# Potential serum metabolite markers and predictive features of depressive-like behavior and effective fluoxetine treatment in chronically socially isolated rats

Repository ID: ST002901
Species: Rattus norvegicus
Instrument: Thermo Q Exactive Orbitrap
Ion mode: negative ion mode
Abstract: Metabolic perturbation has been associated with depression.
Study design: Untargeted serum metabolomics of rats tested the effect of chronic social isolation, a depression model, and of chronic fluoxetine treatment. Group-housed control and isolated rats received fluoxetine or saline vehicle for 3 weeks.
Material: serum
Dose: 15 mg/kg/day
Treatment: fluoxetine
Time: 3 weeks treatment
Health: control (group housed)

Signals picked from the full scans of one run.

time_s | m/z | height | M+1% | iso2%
1451 | 222.8916 | 4.5e4 | - | -
1451 | 197.8528 | 4.2e4 | - | -
1451 | 195.8558 | 3.8e4 | - | -
1451 | 226.8863 | 3.4e4 | - | -
1451 | 136.8733 | 3.4e4 | - | -
1451 | 134.8764 | 3.3e4 | - | -
1451 | 191.8433 | 3.2e4 | - | -
1451 | 199.8503 | 2.4e4 | - | -
1451 | 190.9110 | 2.2e4 | - | -
1451 | 202.9190 | 1.5e4 | - | -
1451 | 158.9295 | 1.3e4 | - | -
1451 | 127.9406 | 1.1e4 | - | -
1451 | 138.8723 | 1.1e4 | - | -
1451 | 77.0156 | 9.6e3 | - | -
1451 | 262.7997 | 8.6e3 | - | -
1451 | 140.8693 | 8.2e3 | - | -
1451 | 192.9078 | 6.9e3 | - | -
1455 | 89.0192 | 4.2e4 | - | -
1455 | 200.9202 | 2.2e4 | - | -
1455 | 201.8487 | 1.2e4 | - | -
1458 | 195.8377 | 1.4e4 | - | -
1461 | 94.0054 | 9.5e3 | - | -
1461 | 162.0206 | 7.2e3 | - | -
1468 | 126.9372 | 3.8e5 | - | -
1468 | 116.9085 | 2.0e5 | - | -
1468 | 89.0030 | 7.3e4 | - | -
1471 | 132.8693 | 3.9e5 | - | -
1471 | 89.0155 | 4.0e4 | - | -
1475 | 89.0337 | 3.3e4 | - | -
1478 | 115.0050 | 7.6e3 | - | -
1481 | 130.8763 | 1.0e4 | - | -
1481 | 77.0156 | 9.8e3 | - | -
1481 | 186.9546 | 8.4e3 | - | -
1481 | 154.9973 | 7.4e3 | - | -
1484 | 118.9054 | 2.0e5 | - | -
1484 | 120.9025 | 6.4e4 | - | -
1484 | 129.0207 | 2.8e4 | - | -
1488 | 202.0421 | 8.9e3 | - | -
1488 | 118.0605 | 7.8e3 | - | -
1491 | 132.8691 | 3.7e5 | - | -
1491 | 235.9264 | 1.8e5 | - | -
1491 | 352.8535 | 6.3e4 | - | -
1491 | 207.9317 | 3.0e4 | - | -
1491 | 233.9305 | 1.1e4 | - | -
1491 | 190.9504 | 8.7e3 | - | -
1494 | 89.0023 | 6.7e4 | - | -
1494 | 233.9579 | 1.1e4 | - | -
1498 | 89.0336 | 5.8e4 | - | -
1498 | 145.9428 | 3.9e4 | - | -
1498 | 77.0153 | 1.3e4 | - | -
1498 | 187.9531 | 9.0e3 | - | -
1501 | 118.9054 | 2.1e5 | - | -
1501 | 86.0002 | 1.6e5 | - | -
1501 | 101.9529 | 9.8e3 | - | -
1501 | 212.8647 | 7.0e3 | - | -
1504 | 116.9084 | 2.1e5 | - | -
1504 | 189.9323 | 1.0e5 | - | -
1504 | 122.0260 | 9.6e4 | - | -
1504 | 89.0071 | 1.6e4 | - | -
1504 | 143.9635 | 8.2e3 | - | -
1504 | 180.9246 | 6.9e3 | - | -
1507 | 75.0090 | 3.2e5 | - | -
1507 | 159.8705 | 2.2e4 | - | -
1507 | 229.9526 | 1.4e4 | - | -
1507 | 199.8875 | 1.0e4 | - | -
1507 | 338.1974 | 6.9e3 | - | -
1507 | 199.0271 | 6.8e3 | - | -
1511 | 168.8372 | 1.3e5 | - | -
1511 | 183.8490 | 8.4e4 | - | -
1511 | 73.9707 | 7.6e4 | - | -
1511 | 120.9025 | 7.3e4 | - | -
1511 | 157.8731 | 6.9e4 | - | -
1511 | 185.8461 | 4.8e4 | - | -
1511 | 141.9136 | 9.9e3 | - | -
1511 | 176.8441 | 9.0e3 | - | -
1511 | 386.8411 | 8.1e3 | - | -
1517 | 126.9372 | 3.9e5 | - | -
1517 | 101.0254 | 1.5e5 | - | -
1517 | 89.0473 | 6.0e4 | - | -
1517 | 137.0256 | 6.0e4 | - | -
1517 | 89.0039 | 4.8e4 | - | -
1521 | 77.0156 | 9.8e3 | - | -
1521 | 207.9318 | 7.3e3 | - | -
1521 | 215.0103 | 7.2e3 | - | -
1524 | 116.9085 | 1.8e5 | - | -
1524 | 187.8431 | 8.3e3 | - | -
1527 | 129.0570 | 3.5e5 | - | -
1527 | 89.0481 | 4.4e4 | - | -
1531 | 75.0091 | 2.7e5 | - | -
1534 | 89.0158 | 4.7e4 | - | -
1534 | 89.0348 | 3.2e4 | - | -
1534 | 118.0605 | 6.9e3 | - | -
1534 | 292.9135 | 6.8e3 | - | -
1540 | 132.8691 | 3.0e5 | - | -
1540 | 89.0340 | 3.3e4 | - | -
1540 | 152.0364 | 6.8e3 | - | -
1540 | 123.0213 | 6.8e3 | - | -
1544 | 116.9085 | 1.5e5 | - | -
1544 | 89.0474 | 6.4e4 | - | -
1544 | 186.0463 | 1.3e4 | - | -
1550 | 80.9172 | 8.1e3 | - | -
1554 | 360.9740 | 1.0e4 | - | -
1554 | 214.9711 | 8.8e3 | - | -
1557 | 118.9054 | 1.5e5 | - | -
1557 | 89.0018 | 4.7e4 | - | -
1557 | 89.0350 | 1.9e4 | - | -
1557 | 269.0253 | 1.6e4 | - | -
1557 | 235.9538 | 1.5e4 | - | -
1557 | 337.0128 | 1.4e4 | - | -
1557 | 405.0000 | 8.1e3 | - | -
1557 | 187.0087 | 7.9e3 | - | -
1557 | 210.9320 | 7.1e3 | - | -
1560 | 138.0320 | 3.0e4 | - | -
1560 | 221.0127 | 1.7e4 | - | -
1560 | 282.9577 | 1.2e4 | - | -
1560 | 77.0155 | 9.6e3 | - | -
1560 | 74.0249 | 7.4e3 | - | -
1560 | 136.0527 | 6.9e3 | - | -
1567 | 75.0090 | 2.7e5 | - | -
1567 | 292.9865 | 1.8e4 | - | -
1567 | 172.9586 | 1.5e4 | - | -
1570 | 116.9084 | 1.4e5 | - | -
1573 | 83.0255 | 8.8e4 | - | -
1573 | 89.0015 | 3.5e4 | - | -
1573 | 77.0155 | 1.0e4 | - | -
1577 | 75.0089 | 2.6e5 | - | -
1577 | 89.0343 | 4.3e4 | - | -
1577 | 89.0152 | 3.4e4 | - | -
1577 | 208.9351 | 1.8e4 | - | -
1577 | 148.9712 | 7.6e3 | - | -
1583 | 120.9024 | 3.4e4 | - | -
1587 | 129.0570 | 2.7e5 | - | -
1587 | 132.8691 | 2.0e5 | - | -
1597 | 91.0293 | 1.8e5 | - | -
1597 | 238.9319 | 8.1e3 | - | -
1600 | 132.8690 | 1.9e5 | - | -
1600 | 66.0097 | 7.3e4 | - | -
1600 | 89.0360 | 2.5e4 | - | -
1603 | 141.8691 | 1.7e5 | - | -
1603 | 146.9841 | 5.8e4 | - | -
1603 | 224.9998 | 2.9e4 | - | -
1603 | 148.9810 | 2.0e4 | - | -
1610 | 89.0473 | 5.6e4 | - | -
1610 | 235.9262 | 2.0e4 | - | -
1610 | 190.9503 | 7.5e3 | - | -
1613 | 159.8796 | 1.9e5 | - | -
1613 | 165.8375 | 1.4e4 | - | -
1613 | 174.8296 | 1.2e4 | - | -
1613 | 183.8987 | 1.1e4 | - | -
1617 | 158.8477 | 1.1e5 | - | -
1617 | 190.8593 | 1.6e4 | - | -
1617 | 160.8359 | 1.4e4 | - | -
1617 | 162.8329 | 1.3e4 | - | -
1617 | 162.8459 | 7.6e3 | - | -
1620 | 126.9371 | 2.7e5 | - | -
1620 | 129.0570 | 2.7e5 | - | -
1620 | 132.8690 | 2.1e5 | - | -
1620 | 120.9025 | 4.3e4 | - | -
1620 | 141.0205 | 7.4e3 | - | -
1620 | 172.9864 | 6.9e3 | - | -
1620 | 98.9078 | 6.9e3 | - | -
1623 | 91.0293 | 1.7e5 | - | -
1623 | 206.7896 | 7.9e3 | - | -
1627 | 89.0029 | 5.0e4 | - | -
1630 | 86.0002 | 2.3e5 | - | -
1630 | 137.0255 | 4.5e4 | - | -
1630 | 204.7919 | 7.0e3 | - | -
1630 | 187.8714 | 6.8e3 | - | -
1633 | 159.8796 | 2.6e5 | - | -
1633 | 75.0089 | 2.4e5 | - | -
1633 | 161.8767 | 1.7e5 | - | -
1633 | 191.8558 | 1.2e5 | - | -
1633 | 185.8663 | 7.3e4 | - | -
1633 | 166.8340 | 5.7e4 | - | -
1633 | 163.8738 | 2.4e4 | - | -
1633 | 186.8983 | 2.4e4 | - | -
1633 | 210.8677 | 1.8e4 | - | -
1633 | 157.8842 | 1.5e4 | - | -
1633 | 142.8769 | 7.0e3 | - | -
1637 | 160.8501 | 1.2e4 | - | -
1640 | 89.0279 | 1.7e5 | - | -
1640 | 89.0018 | 3.3e4 | - | -
1640 | 317.8300 | 1.1e4 | - | -
1640 | 112.0054 | 8.5e3 | - | -
1643 | 75.0090 | 2.2e5 | - | -
1643 | 126.0208 | 2.6e4 | - | -
1650 | 89.0474 | 5.2e4 | - | -
1650 | 89.0343 | 3.1e4 | - | -
1653 | 86.0001 | 2.9e5 | - | -
1653 | 126.9372 | 2.4e5 | - | -
1653 | 129.0571 | 2.4e5 | - | -
1653 | 132.8690 | 1.9e5 | - | -
1653 | 71.0139 | 6.4e4 | - | -
1653 | 89.0031 | 5.0e4 | - | -
1653 | 163.9092 | 2.2e4 | - | -
1653 | 137.9062 | 1.3e4 | - | -
1657 | 216.8771 | 6.1e4 | - | -
1657 | 188.8622 | 3.1e4 | - | -
1657 | 142.8695 | 1.0e4 | - | -
1660 | 122.8955 | 7.9e4 | - | -
1660 | 137.0256 | 4.4e4 | - | -
1660 | 212.8852 | 1.7e4 | - | -
1660 | 207.9190 | 1.2e4 | - | -
1663 | 188.8954 | 8.0e3 | - | -
1663 | 288.7666 | 7.1e3 | - | -
1670 | 86.0001 | 2.4e5 | - | -
1670 | 116.9299 | 1.2e5 | - | -
1670 | 66.0097 | 8.4e4 | - | -
1670 | 145.8633 | 3.5e4 | - | -
1670 | 89.0156 | 2.7e4 | - | -
1670 | 89.0350 | 2.5e4 | - | -
1673 | 141.8691 | 3.5e5 | - | -
1673 | 143.8662 | 2.2e5 | - | -
1673 | 214.8805 | 2.1e5 | - | -
1673 | 89.0222 | 1.8e5 | - | -
1673 | 89.0476 | 4.5e4 | - | -
1673 | 124.8924 | 2.7e4 | - | -
1673 | 168.8879 | 1.9e4 | - | -
1673 | 171.9479 | 1.7e4 | - | -
1673 | 315.8330 | 1.6e4 | - | -
1673 | 170.8849 | 1.1e4 | - | -
1673 | 186.8648 | 1.0e4 | - | -
1673 | 201.8223 | 8.8e3 | - | -
1673 | 77.0157 | 8.3e3 | - | -
1677 | 125.8744 | 4.5e4 | - | -
1677 | 139.8739 | 2.2e4 | - | -
1677 | 103.9213 | 8.2e3 | - | -
1677 | 265.8508 | 7.2e3 | - | -
1677 | 136.9109 | 7.1e3 | - | -
1680 | 89.0031 | 3.9e4 | - | -
1680 | 241.8992 | 2.7e4 | - | -
1680 | 165.9068 | 1.3e4 | - | -
1683 | 118.9054 | 1.2e5 | - | -
1683 | 89.0463 | 2.3e4 | - | -
1683 | 213.8839 | 7.3e3 | - | -
1687 | 126.9372 | 2.5e5 | - | -
1687 | 259.8160 | 1.5e5 | - | -
1687 | 116.9084 | 1.3e5 | - | -
1687 | 83.0255 | 9.6e4 | - | -
1687 | 96.0099 | 5.7e4 | - | -
1687 | 89.0025 | 4.9e4 | - | -
1687 | 127.8715 | 3.2e4 | - | -
1687 | 256.8220 | 3.0e4 | - | -
1687 | 180.8797 | 2.8e4 | - | -
1687 | 213.8898 | 2.1e4 | - | -
1687 | 207.8372 | 1.6e4 | - | -
1687 | 200.8061 | 1.1e4 | - | -
1687 | 240.9790 | 8.9e3 | - | -
1687 | 185.8966 | 7.4e3 | - | -
1690 | 201.8027 | 8.0e4 | - | -
1690 | 138.0320 | 3.7e4 | - | -
1690 | 258.8188 | 3.1e4 | - | -
1690 | 253.8268 | 2.6e4 | - | -
1690 | 261.8129 | 2.1e4 | - | -
1690 | 198.8090 | 2.1e4 | - | -
1690 | 224.8274 | 2.1e4 | - | -
1690 | 205.8402 | 1.8e4 | - | -
1690 | 209.8342 | 7.3e3 | - | -
1693 | 178.8813 | 7.1e4 | - | -
1693 | 222.8302 | 2.3e4 | - | -
1693 | 203.7996 | 7.9e3 | - | -
1693 | 217.8504 | 7.4e3 | - | -
1697 | 260.8158 | 1.2e4 | - | -
1700 | 199.8056 | 4.0e5 | - | -
1700 | 129.0570 | 1.9e5 | - | -
1700 | 91.0293 | 1.4e5 | - | -
1700 | 219.8457 | 7.6e4 | - | -
1700 | 221.8428 | 5.9e4 | - | -
1700 | 69.0094 | 1.6e4 | - | -
1700 | 223.8399 | 1.3e4 | - | -
1700 | 215.8866 | 1.2e4 | - | -
1700 | 323.7355 | 1.0e4 | - | -
1700 | 325.7324 | 9.4e3 | - | -
1700 | 226.8243 | 8.2e3 | - | -
1703 | 86.0002 | 2.3e5 | - | -
1703 | 193.8161 | 4.0e4 | - | -
1703 | 243.8993 | 3.4e4 | - | -
1714 | 245.8947 | 1.7e4 | - | -
1717 | 75.0090 | 1.8e5 | - | -
1717 | 116.9299 | 1.1e5 | - | -
1717 | 347.8605 | 7.6e3 | - | -
1720 | 66.0097 | 9.1e4 | - | -
1727 | 218.8768 | 1.0e4 | - | -
1730 | 91.0293 | 1.1e5 | - | -
1730 | 83.0255 | 8.8e4 | - | -
1734 | 89.0472 | 3.2e4 | - | -
1737 | 126.9372 | 1.8e5 | - | -
1737 | 186.9152 | 1.3e4 | - | -
1741 | 86.0001 | 2.3e5 | - | -
1741 | 129.0570 | 1.4e5 | - | -
1741 | 118.9054 | 1.2e5 | - | -
1741 | 89.0344 | 1.8e4 | - | -
1741 | 216.8811 | 1.3e4 | - | -
1744 | 89.0462 | 2.0e4 | - | -
1744 | 146.9398 | 1.7e4 | - | -
1744 | 262.8830 | 7.4e3 | - | -
1747 | 75.0090 | 1.4e5 | - | -
1747 | 159.8461 | 9.0e3 | - | -
1751 | 83.0255 | 9.6e4 | - | -
1751 | 138.0320 | 3.2e4 | - | -
1754 | 90.0283 | 4.7e5 | - | -
1761 | 75.0089 | 1.3e5 | - | -
1761 | 120.9025 | 4.6e4 | - | -
1761 | 89.0474 | 2.5e4 | - | -
1768 | 87.0094 | 4.5e5 | - | -
1768 | 89.0484 | 1.6e4 | - | -
1774 | 92.0351 | 2.2e5 | - | -
1778 | 129.0570 | 1.1e5 | - | -
1781 | 137.0256 | 2.4e4 | - | -
1788 | 94.9258 | 8.4e4 | - | -
1792 | 118.9054 | 1.4e5 | - | -
1795 | 89.0479 | 1.8e4 | - | -
1802 | 115.9220 | 7.9e4 | - | -
1806 | 134.8962 | 8.3e4 | - | -
1809 | 87.0094 | 3.7e5 | - | -
1809 | 92.9287 | 1.6e5 | - | -
1809 | 66.0098 | 7.5e4 | 4 | -
1813 | 91.0043 | 4.7e5 | - | -
1813 | 86.0002 | 2.9e5 | - | -
1813 | 116.9299 | 1.4e5 | - | -
1813 | 83.0255 | 1.1e5 | - | -
1813 | 138.0320 | 4.0e4 | - | -
1813 | 89.0473 | 2.6e4 | - | -
1813 | 230.9971 | 2.2e4 | - | -
1813 | 201.0233 | 1.3e4 | - | -
1813 | 90.0105 | 1.1e4 | - | -
1813 | 150.8876 | 1.0e4 | - | -
1813 | 240.9790 | 1.0e4 | - | -
1823 | 134.8959 | 1.4e5 | - | -
1823 | 66.0097 | 1.0e5 | - | -
1823 | 115.9220 | 9.2e4 | - | -
1823 | 89.0035 | 1.5e4 | - | -
1823 | 141.0219 | 8.5e3 | - | -
1830 | 144.9245 | 4.8e4 | - | -
1834 | 92.9287 | 1.6e5 | - | -
1834 | 152.8847 | 1.1e4 | - | -
1837 | 91.0043 | 3.7e5 | - | -
1837 | 87.0094 | 3.1e5 | - | -
1837 | 86.0002 | 2.4e5 | - | -
1837 | 120.9025 | 5.2e4 | - | -
1837 | 89.0024 | 2.0e4 | - | -
1855 | 71.0139 | 2.8e4 | - | -
1855 | 137.0257 | 2.0e4 | - | -
1855 | 89.0477 | 1.6e4 | - | -
1858 | 89.0342 | 1.2e4 | - | -
1862 | 94.9258 | 1.1e5 | - | -
1862 | 96.0099 | 5.8e4 | - | -
1873 | 90.0284 | 3.2e5 | - | -
1873 | 115.9220 | 1.1e5 | - | -
1873 | 89.0223 | 7.5e4 | - | -
1873 | 89.0471 | 1.9e4 | - | -
1876 | 86.0001 | 2.7e5 | - | -
1876 | 134.8959 | 1.4e5 | - | -
1876 | 66.0097 | 9.0e4 | - | -
1876 | 129.0570 | 7.8e4 | - | -
1876 | 89.0280 | 7.1e4 | - | -
1876 | 145.0518 | 4.0e4 | - | -
1876 | 125.9301 | 2.3e4 | - | -
1880 | 90.0283 | 3.0e5 | - | -
1890 | 89.0027 | 1.8e4 | - | -
1897 | 91.0043 | 3.2e5 | - | -
1901 | 137.0257 | 1.7e4 | - | -
1904 | 87.0094 | 2.5e5 | - | -
1915 | 89.0466 | 1.5e4 | - | -
1915 | 89.0341 | 1.1e4 | - | -
1919 | 87.0094 | 2.6e5 | - | -
1919 | 125.9301 | 1.9e4 | - | -
1919 | 89.0034 | 1.5e4 | - | -
1926 | 86.0001 | 2.7e5 | - | -
1929 | 83.0255 | 9.7e4 | - | -
1929 | 96.0099 | 5.7e4 | - | -
1929 | 138.0320 | 3.3e4 | - | -
1944 | 75.0089 | 8.3e4 | - | -
1958 | 125.9300 | 2.0e4 | - | -
1961 | 138.0320 | 3.1e4 | - | -
1961 | 137.0257 | 1.5e4 | - | -
1965 | 90.0284 | 2.8e5 | - | -
1965 | 92.0351 | 1.5e5 | - | -
1965 | 134.8959 | 1.3e5 | - | -
1965 | 83.0255 | 8.8e4 | - | -
